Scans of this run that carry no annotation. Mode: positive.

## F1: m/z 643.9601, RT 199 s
strong (>30%): 333.0606 455.9920 602.0229 641.0040 641.5023
medium (5-30%): 170.0136 234.9274 303.9957 319.0426 364.3986 367.0454 502.9508 547.9689 577.9407

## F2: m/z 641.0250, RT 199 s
strong (>30%): 602.0246
medium (5-30%): 239.7415 248.9777 265.9415 332.9339 420.2028 432.4814 455.9438 472.8519 474.9995 540.0098 582.0064 619.0214 637.9759

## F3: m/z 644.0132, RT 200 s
strong (>30%): 641.0024 644.0101
medium (5-30%): 181.0544 260.9959 333.9424 477.9664 582.0092 602.0164 641.5119
weak (<5%): 176.9462 213.9634 476.7841 494.5650 573.2872

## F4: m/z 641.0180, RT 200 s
strong (>30%): 243.9375 602.0099
medium (5-30%): 125.9972 174.9503 237.0446 302.8853 435.9785 438.3803 502.0126 517.9899 538.0093 540.0153 597.9748 617.9749

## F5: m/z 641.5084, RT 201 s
strong (>30%): 602.0219 641.5105
medium (5-30%): 182.0152 246.9251 287.9495 481.9934 518.0014 519.0016 524.8522 582.0199 594.9858 601.8658 603.0120 603.0588

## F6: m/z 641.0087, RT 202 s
strong (>30%): 602.0294 641.0007
medium (5-30%): 168.0097 289.9441 296.9359 373.9674 393.0234 409.8431 455.9785 493.0920 592.9871 603.0273 607.5662 622.0322

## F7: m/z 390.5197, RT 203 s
strong (>30%): 168.9535 224.0147 265.9424 276.9258 297.9886 298.9881 299.2047 339.7099 344.7827 349.0079 353.9746 355.9498 360.0102 360.2263

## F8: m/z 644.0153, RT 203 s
strong (>30%): 644.0104
medium (5-30%): 602.0271 641.0036 641.5016
weak (<5%): 294.0121 497.9723 540.0041 543.4277 567.8046 582.0110 622.0401 637.3080 640.9190 642.0070

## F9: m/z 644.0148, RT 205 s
strong (>30%): 641.0018 644.0096
medium (5-30%): 602.0221 641.5002
weak (<5%): 437.9727 518.9838 527.1942 567.0151 582.0236 585.0209 587.5193 640.9315 641.2349 642.0099

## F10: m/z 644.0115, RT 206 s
strong (>30%): 641.0037 644.0122
medium (5-30%): 602.0197 603.0247 641.5028 641.9951
weak (<5%): 191.9619 248.9058 256.7223 518.0056 541.0113 578.9028 622.0355 639.4791

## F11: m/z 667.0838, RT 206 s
strong (>30%): 622.0318
medium (5-30%): 238.9167 271.9480 331.9539 353.0810 415.9717 540.0112 556.9144 592.8402 602.0295 621.8364 621.9444 623.0272 641.0020

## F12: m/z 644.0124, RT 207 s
strong (>30%): 641.0007 644.0122
medium (5-30%): 243.9420 259.9737 393.9778 428.8535 499.9893 540.0081 597.9442 602.0298 602.9641 603.0190 641.5093 641.9920

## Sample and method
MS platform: impact
Run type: standard
Method: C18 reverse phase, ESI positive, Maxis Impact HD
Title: Malawi Legume Study
